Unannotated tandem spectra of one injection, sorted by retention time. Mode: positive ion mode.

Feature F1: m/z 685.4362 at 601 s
682.9717 / 0.7 | 685.4357 / 100.0

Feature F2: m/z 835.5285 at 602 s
173.0478 / 6.9 | 173.0782 / 100.0 | 174.0832 / 16.2 | 175.0784 / 4.1 | 197.1197 / 4.6 | 497.2663 / 4.8 | 553.3906 / 4.5 | 685.4283 / 7.5 | 832.2599 / 4.2 | 832.5675 / 4.5 | 832.9033 / 9.5 | 833.2380 / 18.3 | 833.5532 / 10.3 | 833.9067 / 7.5

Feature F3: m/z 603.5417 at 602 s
141.0641 / 3.9 | 238.9632 / 3.2 | 333.1890 / 3.6 | 369.1786 / 3.5 | 515.2582 / 3.2 | 551.2892 / 4.1 | 551.3336 / 5.1 | 558.8904 / 3.8 | 571.3851 / 3.5 | 600.3889 / 3.2 | 600.5060 / 4.1 | 601.3879 / 5.1 | 601.9299 / 3.5 | 603.5453 / 100.0

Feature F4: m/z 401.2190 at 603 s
107.9662 / 9.8 | 117.9576 / 15.6 | 133.9743 / 10.1 | 177.9216 / 11.1 | 344.6607 / 12.4 | 347.1282 / 10.4 | 352.6821 / 52.8 | 353.1887 / 10.4 | 353.6754 / 28.7 | 354.6736 / 22.2 | 360.1867 / 18.2 | 367.9912 / 12.7 | 396.9665 / 9.1 | 399.3088 / 100.0

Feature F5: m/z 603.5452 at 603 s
117.9578 / 3.6 | 135.0817 / 4.0 | 165.9667 / 5.2 | 217.1001 / 4.2 | 241.1046 / 4.9 | 282.2891 / 5.4 | 321.1103 / 4.7 | 343.2597 / 4.3 | 381.2375 / 3.8 | 401.1675 / 3.6 | 601.2708 / 4.7 | 601.4296 / 9.7 | 601.9278 / 9.4 | 603.5460 / 100.0

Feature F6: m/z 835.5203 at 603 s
173.0773 / 100.0 | 174.0828 / 7.0 | 176.0735 / 2.7 | 488.6621 / 4.6 | 564.3947 / 2.7 | 685.4448 / 3.8 | 756.1616 / 4.5 | 818.2252 / 3.2 | 831.5795 / 3.2 | 832.6385 / 3.4 | 832.8996 / 11.2 | 833.2291 / 6.4 | 833.5637 / 11.2 | 833.9033 / 5.5

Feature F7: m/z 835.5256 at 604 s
173.0783 / 100.0 | 174.0843 / 15.9 | 259.1684 / 2.6 | 411.1513 / 2.6 | 505.4037 / 2.5 | 511.0223 / 3.3 | 686.4527 / 2.6 | 754.8044 / 2.8 | 756.8486 / 3.4 | 784.5087 / 3.6 | 832.8984 / 5.4 | 833.2322 / 14.3 | 833.5543 / 10.6 | 833.9046 / 5.7

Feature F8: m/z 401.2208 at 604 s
117.9605 / 9.8 | 150.9291 / 7.5 | 223.0049 / 7.7 | 261.9969 / 7.0 | 264.0515 / 8.5 | 290.8436 / 8.5 | 346.3904 / 9.3 | 352.6689 / 23.2 | 353.1791 / 14.7 | 368.0012 / 7.2 | 380.9285 / 8.8 | 389.7088 / 8.0 | 399.2073 / 16.0 | 399.3062 / 100.0

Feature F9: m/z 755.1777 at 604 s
115.0713 / 9.0 | 118.0942 / 11.2 | 460.8114 / 9.3 | 675.4832 / 8.1 | 685.4448 / 22.1 | 696.9908 / 10.2 | 706.1572 / 8.1 | 709.4922 / 13.6 | 751.5087 / 10.7 | 752.0303 / 8.3 | 752.5174 / 12.6 | 753.5430 / 9.3 | 753.5915 / 9.5 | 755.1846 / 100.0

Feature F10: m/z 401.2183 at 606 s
115.9597 / 5.7 | 129.9871 / 5.7 | 254.9133 / 6.7 | 265.9458 / 5.9 | 271.9334 / 6.3 | 285.9510 / 6.1 | 289.9732 / 6.5 | 290.9266 / 8.3 | 332.1179 / 5.9 | 342.0163 / 7.3 | 345.1668 / 5.7 | 352.6740 / 6.3 | 353.1828 / 11.0 | 399.3111 / 100.0

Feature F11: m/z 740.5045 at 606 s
118.0878 / 7.9 | 237.1608 / 9.2 | 286.9869 / 9.2 | 364.2396 / 7.9 | 417.2916 / 8.4 | 437.2668 / 11.3 | 438.2874 / 14.3 | 581.3543 / 7.9 | 685.4370 / 29.7 | 721.9645 / 8.4 | 736.9810 / 9.0 | 737.4630 / 10.7 | 737.6174 / 11.5 | 740.5043 / 100.0

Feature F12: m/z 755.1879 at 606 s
184.8900 / 6.1 | 367.2465 / 5.9 | 419.1653 / 5.5 | 538.6895 / 7.3 | 550.6130 / 7.1 | 663.4514 / 9.1 | 685.4357 / 15.7 | 686.4318 / 15.4 | 691.6733 / 6.9 | 709.7498 / 6.7 | 710.7356 / 5.9 | 729.0095 / 5.7 | 751.2409 / 6.5 | 755.1817 / 100.0

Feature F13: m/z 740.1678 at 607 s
197.1104 / 9.4 | 285.7783 / 10.7 | 323.1887 / 9.7 | 327.2061 / 9.7 | 359.2371 / 10.0 | 447.2800 / 11.0 | 490.1800 / 9.7 | 491.5850 / 12.5 | 514.3611 / 11.0 | 664.1873 / 11.6 | 685.4214 / 27.6 | 685.4567 / 31.0 | 737.5081 / 13.8 | 740.1680 / 100.0

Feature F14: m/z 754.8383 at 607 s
190.8993 / 63.9 | 342.7540 / 86.1 | 409.2755 / 72.2 | 430.2684 / 75.0 | 437.2868 / 91.7 | 551.3043 / 86.1 | 598.5411 / 91.7 | 607.3754 / 66.6 | 658.9130 / 72.2 | 701.1495 / 97.2 | 731.1606 / 75.0 | 750.6097 / 77.7 | 751.4965 / 86.1 | 752.9999 / 100.0

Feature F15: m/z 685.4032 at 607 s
176.1346 / 83.3 | 261.8409 / 88.9 | 273.0522 / 100.0 | 349.0168 / 77.8 | 489.5174 / 80.5 | 612.4163 / 97.2 | 652.4620 / 77.8 | 667.4448 / 94.4 | 671.7501 / 86.1 | 682.7216 / 88.9

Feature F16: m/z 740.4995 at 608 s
80.9467 / 6.6 | 124.9981 / 7.0 | 197.0750 / 6.8 | 330.8819 / 7.6 | 494.8102 / 7.0 | 506.3226 / 6.6 | 628.8647 / 10.1 | 685.4223 / 16.3 | 686.4332 / 7.2 | 701.5611 / 9.1 | 724.4776 / 7.8 | 738.5061 / 8.9 | 738.8475 / 10.5 | 740.5098 / 100.0

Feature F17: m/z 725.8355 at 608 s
176.7971 / 2.4 | 383.1388 / 2.7 | 495.2457 / 2.4 | 663.4533 / 4.9 | 664.4602 / 3.0 | 685.4381 / 100.0 | 685.6347 / 2.3 | 686.4391 / 39.3 | 687.4399 / 13.3 | 706.4901 / 4.3 | 722.5063 / 4.6 | 723.9891 / 2.9 | 725.8304 / 18.2

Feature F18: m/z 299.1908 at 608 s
123.0864 / 42.4 | 133.0853 / 35.6 | 135.0065 / 39.0 | 173.0976 / 100.0 | 189.0054 / 28.8 | 191.0307 / 30.5 | 252.0026 / 28.8 | 252.8773 / 37.3 | 295.0503 / 27.1

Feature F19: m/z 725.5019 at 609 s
551.3138 / 2.1 | 552.3297 / 2.2 | 663.4485 / 5.5 | 685.4368 / 100.0 | 685.5376 / 2.7 | 686.4442 / 30.3 | 687.4479 / 2.8 | 706.1234 / 2.5 | 709.9902 / 2.4 | 722.4745 / 2.8 | 723.5594 / 2.7 | 725.4974 / 13.5

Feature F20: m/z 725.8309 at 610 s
87.0435 / 5.3 | 612.4026 / 3.4 | 663.4598 / 8.2 | 664.4664 / 8.0 | 679.4688 / 4.4 | 685.4366 / 100.0 | 686.4399 / 44.0 | 687.4496 / 5.9 | 722.5016 / 5.8 | 723.6971 / 4.9 | 723.9941 / 5.0 | 724.1899 / 3.6 | 724.3026 / 3.6 | 725.8307 / 30.7

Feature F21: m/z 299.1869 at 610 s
90.9771 / 100.0 | 115.9531 / 42.1 | 150.0669 / 38.6 | 188.0913 / 38.6 | 201.0432 / 56.2 | 202.1252 / 47.4 | 222.1614 / 43.8 | 233.0349 / 28.1 | 279.0831 / 42.1 | 281.1526 / 45.6 | 282.2762 / 35.1 | 283.1829 / 73.7 | 297.2007 / 33.3

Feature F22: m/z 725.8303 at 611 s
469.0034 / 7.1 | 554.3866 / 6.9 | 607.3907 / 7.5 | 622.4653 / 7.1 | 664.4630 / 7.9 | 685.4351 / 100.0 | 685.5081 / 9.0 | 686.4364 / 60.6 | 687.4442 / 8.1 | 709.7232 / 8.3 | 709.7612 / 6.9 | 709.9845 / 6.7 | 723.2795 / 6.9 | 725.8306 / 75.2

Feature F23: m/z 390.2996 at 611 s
80.9497 / 51.6 | 129.9634 / 67.7 | 184.9726 / 67.7 | 225.1030 / 58.1 | 255.1610 / 51.6 | 256.1266 / 80.7 | 276.9318 / 64.5 | 278.1491 / 83.9 | 295.8721 / 51.6 | 331.1833 / 90.4 | 344.9576 / 58.1 | 379.1888 / 100.0 | 386.3032 / 90.4 | 388.2948 / 77.4

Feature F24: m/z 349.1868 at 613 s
195.0676 / 4.1 | 229.1031 / 3.0 | 231.0547 / 3.0 | 243.1208 / 4.1 | 277.1457 / 4.1 | 289.1204 / 3.6 | 289.1702 / 3.0 | 309.0933 / 3.9 | 328.9834 / 3.8 | 334.2217 / 2.5 | 347.1707 / 6.8 | 349.1818 / 100.0

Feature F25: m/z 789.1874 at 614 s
124.0869 / 70.0 | 127.0864 / 100.0 | 265.1521 / 67.5 | 291.2765 / 72.5 | 348.1952 / 75.0 | 361.1569 / 67.5 | 431.2774 / 97.5 | 446.9357 / 75.0 | 748.0923 / 65.0 | 751.5803 / 97.5 | 785.9360 / 87.5 | 786.0887 / 90.0 | 787.4556 / 85.0 | 787.5726 / 100.0

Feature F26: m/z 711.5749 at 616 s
81.0330 / 10.1 | 186.1186 / 9.2 | 331.7359 / 9.5 | 389.2377 / 10.4 | 423.2853 / 10.1 | 455.3140 / 16.3 | 499.2357 / 10.7 | 523.0350 / 9.5 | 670.9595 / 11.0 | 709.4825 / 51.9 | 709.5642 / 16.0 | 709.7320 / 74.9 | 709.9869 / 96.0 | 711.5756 / 100.0

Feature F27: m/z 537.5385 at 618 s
143.0003 / 8.1 | 203.0524 / 15.9 | 254.2444 / 10.5 | 281.2899 / 18.9 | 282.2791 / 100.0 | 283.2776 / 14.1 | 299.1145 / 7.2 | 299.3066 / 42.5 | 300.3102 / 17.4 | 391.3144 / 8.4 | 489.8051 / 10.5 | 492.0136 / 8.7 | 515.0153 / 8.4 | 537.5354 / 72.2

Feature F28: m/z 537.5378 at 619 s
173.0744 / 3.9 | 192.0881 / 5.6 | 199.1096 / 4.8 | 281.2952 / 15.4 | 282.2790 / 100.0 | 283.2838 / 10.8 | 284.2781 / 7.2 | 285.1326 / 5.4 | 299.3113 / 9.2 | 308.8120 / 4.5 | 500.0909 / 4.1 | 535.2859 / 5.0 | 535.3749 / 5.7 | 535.4724 / 5.0

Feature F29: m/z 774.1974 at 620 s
166.9134 / 20.0 | 185.1288 / 14.4 | 186.1200 / 18.5 | 258.1177 / 14.9 | 280.2484 / 13.3 | 288.9353 / 12.3 | 339.8953 / 21.5 | 425.0117 / 12.8 | 428.1301 / 16.9 | 513.3813 / 17.4 | 603.5262 / 15.9 | 770.6244 / 84.6 | 771.6511 / 14.9 | 774.1984 / 100.0

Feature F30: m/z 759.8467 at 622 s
197.0564 / 7.3 | 354.1846 / 8.4 | 436.1386 / 8.1 | 616.4365 / 7.8 | 640.4609 / 11.2 | 671.9705 / 9.8 | 691.7292 / 8.7 | 721.4783 / 9.5 | 740.8444 / 7.6 | 746.7498 / 10.9 | 757.5909 / 28.0 | 757.8994 / 8.1 | 758.1127 / 13.2 | 759.8503 / 100.0

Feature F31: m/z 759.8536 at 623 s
157.1231 / 10.9 | 283.2623 / 8.3 | 325.2198 / 10.9 | 371.2400 / 14.8 | 380.2449 / 8.3 | 418.0408 / 8.0 | 553.5872 / 8.3 | 559.5217 / 8.6 | 589.9060 / 9.5 | 596.7059 / 10.9 | 710.5213 / 11.8 | 757.6161 / 21.9 | 758.1328 / 30.8 | 759.8522 / 100.0

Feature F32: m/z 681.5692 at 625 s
211.0922 / 7.7 | 242.9387 / 10.1 | 259.0494 / 7.4 | 369.1608 / 9.5 | 401.1807 / 11.7 | 553.3761 / 10.4 | 559.5199 / 16.3 | 590.3769 / 8.9 | 619.0428 / 11.0 | 663.4512 / 11.4 | 678.1977 / 12.9 | 679.5576 / 14.7 | 679.6477 / 9.2 | 681.5674 / 100.0

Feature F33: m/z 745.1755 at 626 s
227.0511 / 12.7 | 305.1742 / 18.3 | 357.1412 / 16.2 | 358.2794 / 13.2 | 435.7736 / 14.7 | 490.0036 / 14.2 | 577.3328 / 11.7 | 659.5486 / 15.7 | 719.4901 / 15.2 | 734.8942 / 15.2 | 741.5667 / 21.8 | 742.6379 / 12.7 | 743.5592 / 13.7 | 745.1826 / 100.0

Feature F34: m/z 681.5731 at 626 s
117.0888 / 8.0 | 135.0025 / 6.0 | 171.0610 / 6.0 | 178.9846 / 5.7 | 211.0955 / 5.2 | 212.0957 / 7.2 | 227.1437 / 5.7 | 315.9275 / 6.5 | 336.7870 / 5.2 | 383.1720 / 5.7 | 628.9684 / 5.5 | 679.4374 / 8.7 | 679.5456 / 5.5 | 681.5682 / 100.0

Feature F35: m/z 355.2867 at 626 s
134.9964 / 29.8 | 137.9154 / 29.8 | 165.0143 / 31.3 | 169.1506 / 29.8 | 176.0295 / 44.8 | 209.0774 / 31.3 | 211.0508 / 52.2 | 217.0995 / 41.8 | 279.1166 / 35.8 | 308.1953 / 32.8 | 313.0113 / 37.3 | 338.0999 / 31.3 | 353.1420 / 38.8 | 353.3559 / 100.0

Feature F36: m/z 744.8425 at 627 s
138.0679 / 11.2 | 496.3309 / 12.9 | 676.5663 / 11.2 | 687.4276 / 10.9 | 718.4498 / 11.6 | 725.5248 / 15.0 | 735.2227 / 11.9 | 740.8672 / 11.9 | 741.0024 / 16.3 | 741.4304 / 11.9 | 741.5195 / 22.4 | 742.5911 / 11.9 | 743.3339 / 11.6 | 744.8447 / 100.0

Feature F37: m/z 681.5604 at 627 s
101.0681 / 5.3 | 132.9889 / 8.0 | 140.0745 / 5.3 | 173.0178 / 5.3 | 177.0934 / 9.0 | 205.0400 / 5.7 | 215.0210 / 4.9 | 283.0125 / 5.5 | 341.2740 / 6.1 | 535.2992 / 7.2 | 663.4681 / 8.0 | 677.7737 / 5.3 | 679.4495 / 6.6 | 681.5668 / 100.0

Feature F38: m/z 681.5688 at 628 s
101.0722 / 6.6 | 123.0410 / 3.0 | 217.9854 / 3.4 | 265.9314 / 4.9 | 324.9123 / 3.2 | 432.0153 / 4.2 | 443.2161 / 3.2 | 471.9283 / 3.4 | 530.9766 / 3.3 | 563.3457 / 4.0 | 610.3495 / 4.9 | 678.6855 / 5.7 | 679.3734 / 4.0 | 681.5612 / 100.0

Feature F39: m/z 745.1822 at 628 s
193.9961 / 9.1 | 198.1182 / 6.7 | 311.1448 / 9.6 | 325.2017 / 8.0 | 370.9781 / 8.0 | 395.8604 / 6.4 | 487.3082 / 6.7 | 522.7904 / 11.2 | 656.9152 / 8.5 | 663.9432 / 7.2 | 683.7588 / 10.7 | 703.7255 / 7.7 | 709.7491 / 8.3 | 745.1782 / 100.0

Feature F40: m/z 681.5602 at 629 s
117.0898 / 3.4 | 170.9639 / 4.0 | 219.0983 / 4.4 | 257.1713 / 3.4 | 288.1074 / 3.4 | 344.9779 / 3.6 | 354.9730 / 3.2 | 367.1717 / 3.6 | 423.0272 / 3.5 | 489.4389 / 3.1 | 521.0459 / 3.4 | 542.3489 / 4.3 | 678.2762 / 3.5 | 681.5624 / 100.0
